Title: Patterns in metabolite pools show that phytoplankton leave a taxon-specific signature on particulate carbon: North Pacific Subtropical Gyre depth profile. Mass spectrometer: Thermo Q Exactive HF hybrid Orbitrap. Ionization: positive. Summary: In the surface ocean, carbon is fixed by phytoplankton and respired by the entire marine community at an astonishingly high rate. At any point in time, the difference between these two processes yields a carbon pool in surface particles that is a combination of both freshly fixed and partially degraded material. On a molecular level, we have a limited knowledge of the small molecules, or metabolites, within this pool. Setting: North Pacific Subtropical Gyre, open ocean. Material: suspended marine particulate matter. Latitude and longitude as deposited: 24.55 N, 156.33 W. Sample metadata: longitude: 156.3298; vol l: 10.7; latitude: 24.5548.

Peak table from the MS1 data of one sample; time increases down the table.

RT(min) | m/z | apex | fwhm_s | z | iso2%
10.66 | 365.136 | 3.0e5 | 6 | 1 | -
10.66 | 360.181 | 1.4e5 | 5 | 1 | -
10.66 | 163.076 | 4.8e5 | 6 | 1 | -
10.66 | 343.154 | 2.5e5 | 6 | 1 | -
10.66 | 388.212 | 1.3e5 | 7 | 1 | -
10.66 | 326.194 | 6.0e4 | 6 | - | -
10.66 | 301.141 | 5.6e4 | 5 | - | -
10.67 | 190.050 | 2.5e5 | 2 | 1 | -
10.67 | 127.039 | 1.2e5 | 1 | - | -
10.67 | 269.211 | 7.3e4 | 2 | - | -
10.67 | 105.034 | 7.1e4 | 7 | - | -
10.67 | 141.047 | 6.2e4 | 1 | - | -
10.68 | 342.156 | 5.2e4 | 3 | - | -
10.69 | 156.991 | 1.2e5 | 16 | - | -
10.69 | 131.035 | 7.5e4 | 1 | - | -
10.72 | 199.988 | 4.3e5 | 9 | - | -
10.72 | 94.546 | 9.1e4 | 11 | - | -
10.73 | 95.050 | 9.0e4 | 1 | - | -
10.74 | 319.285 | 4.9e4 | 3 | 1 | -
10.74 | 341.267 | 6.4e4 | 3 | 1 | -
10.74 | 336.311 | 5.9e4 | 3 | - | -
10.76 | 275.258 | 6.6e4 | 3 | - | -
10.84 | 95.050 | 8.2e4 | 7 | - | -
10.86 | 223.989 | 2.9e5 | 706 | - | -
10.91 | 256.264 | 5.3e4 | 3 | - | -
10.92 | 219.174 | 5.1e4 | 6 | - | -
10.94 | 358.202 | 2.2e5 | 3 | 1 | -
10.94 | 335.126 | 1.6e5 | 3 | 1 | -
10.94 | 482.406 | 9.2e4 | 4 | 1 | -
10.94 | 149.023 | 6.1e5 | 4 | 1 | -
10.94 | 91.055 | 2.6e5 | 3 | 1 | -
10.94 | 319.152 | 1.6e5 | 3 | 1 | -
10.94 | 190.050 | 1.4e5 | 4 | 1 | -
10.95 | 438.379 | 2.0e5 | 4 | 1 | -
10.95 | 205.086 | 8.7e4 | 3 | - | -
10.96 | 123.046 | 1.0e5 | 5 | - | -
10.96 | 443.335 | 9.9e4 | 3 | 1 | -
10.97 | 95.050 | 1.0e5 | 10 | - | -
10.98 | 197.020 | 8.3e4 | 351 | - | -
10.99 | 199.988 | 3.9e5 | 4 | - | -
10.99 | 394.353 | 2.8e5 | 3 | 1 | -
10.99 | 399.309 | 1.1e5 | 3 | 1 | -
10.99 | 377.327 | 9.2e4 | 4 | 1 | -
10.99 | 355.282 | 1.3e5 | 4 | 1 | -
10.99 | 350.327 | 1.2e5 | 3 | 1 | -
10.99 | 156.991 | 1.1e5 | 2 | - | -
10.99 | 339.308 | 6.3e4 | 3 | - | -
10.99 | 788.538 | 5.3e4 | 4 | 1 | -
11.02 | 188.564 | 6.0e4 | 9 | - | -
11.03 | 199.988 | 3.7e5 | 2 | - | -
11.03 | 156.991 | 1.1e5 | 1 | - | -
11.03 | 519.220 | 8.3e4 | 6 | 1 | 13
11.04 | 95.050 | 9.6e4 | 4 | - | -
11.06 | 199.988 | 4.0e5 | 7 | - | -
11.09 | 132.531 | 1.2e5 | 456 | - | -
11.11 | 95.050 | 1.1e5 | 2 | - | -
11.15 | 95.050 | 7.5e4 | 3 | - | -
11.15 | 143.061 | 1.6e5 | 285 | - | -
11.17 | 199.988 | 3.7e5 | 4 | - | -
11.17 | 123.046 | 1.0e5 | 33 | - | -
11.19 | 349.274 | 4.8e5 | 3 | 1 | -
11.24 | 299.258 | 8.1e4 | 8 | 1 | -
11.25 | 156.991 | 1.1e5 | 17 | - | -
11.27 | 199.988 | 3.6e5 | 2 | - | -
11.28 | 111.021 | 2.9e5 | 29 | - | -
11.29 | 496.421 | 1.0e5 | 5 | 1 | -
11.29 | 129.536 | 5.3e4 | 252 | - | -
11.31 | 95.050 | 8.0e4 | 13 | - | -
11.32 | 349.274 | 1.2e5 | 3 | 1 | -
11.32 | 457.351 | 1.0e5 | 4 | 1 | -
11.32 | 452.395 | 2.1e5 | 4 | 1 | 4
11.35 | 408.369 | 2.3e5 | 4 | 1 | -
11.35 | 413.324 | 8.8e4 | 4 | 1 | -
11.35 | 391.342 | 8.7e4 | 4 | 1 | -
11.36 | 100.113 | 3.5e5 | 676 | - | -
11.37 | 364.342 | 7.3e4 | 4 | 1 | -
11.37 | 369.298 | 5.9e4 | 4 | - | -
11.37 | 756.494 | 5.4e4 | 5 | 1 | -
11.49 | 156.991 | 1.0e5 | 13 | - | -
11.51 | 554.427 | 5.3e4 | 9 | 1 | -
11.51 | 188.564 | 6.4e4 | 38 | - | -
11.51 | 216.097 | 5.4e4 | 30 | - | -
11.52 | 212.986 | 7.0e4 | 309 | - | -
11.53 | 95.050 | 1.2e5 | 10 | - | -
11.59 | 156.991 | 9.5e4 | 5 | - | -
11.60 | 95.050 | 8.4e4 | 13 | - | -
11.60 | 130.035 | 8.3e4 | 310 | - | -
11.63 | 358.980 | 5.8e4 | 4 | - | -
11.66 | 156.991 | 9.8e4 | 8 | - | -
11.69 | 256.264 | 1.7e5 | 3 | 1 | -
11.70 | 131.035 | 8.6e4 | 225 | - | -
11.70 | 317.314 | 5.6e4 | 3 | 1 | -
11.71 | 284.295 | 6.5e4 | 3 | 1 | -
11.75 | 123.046 | 9.3e4 | 37 | - | -
11.77 | 284.331 | 6.6e4 | 3 | 1 | -
11.79 | 441.242 | 1.7e5 | 6 | 1 | 11
11.79 | 156.991 | 9.0e4 | 3 | - | -
11.79 | 481.235 | 5.6e4 | 6 | 1 | -
11.79 | 459.253 | 5.3e4 | 6 | 1 | -
11.80 | 476.280 | 1.8e5 | 6 | 1 | -
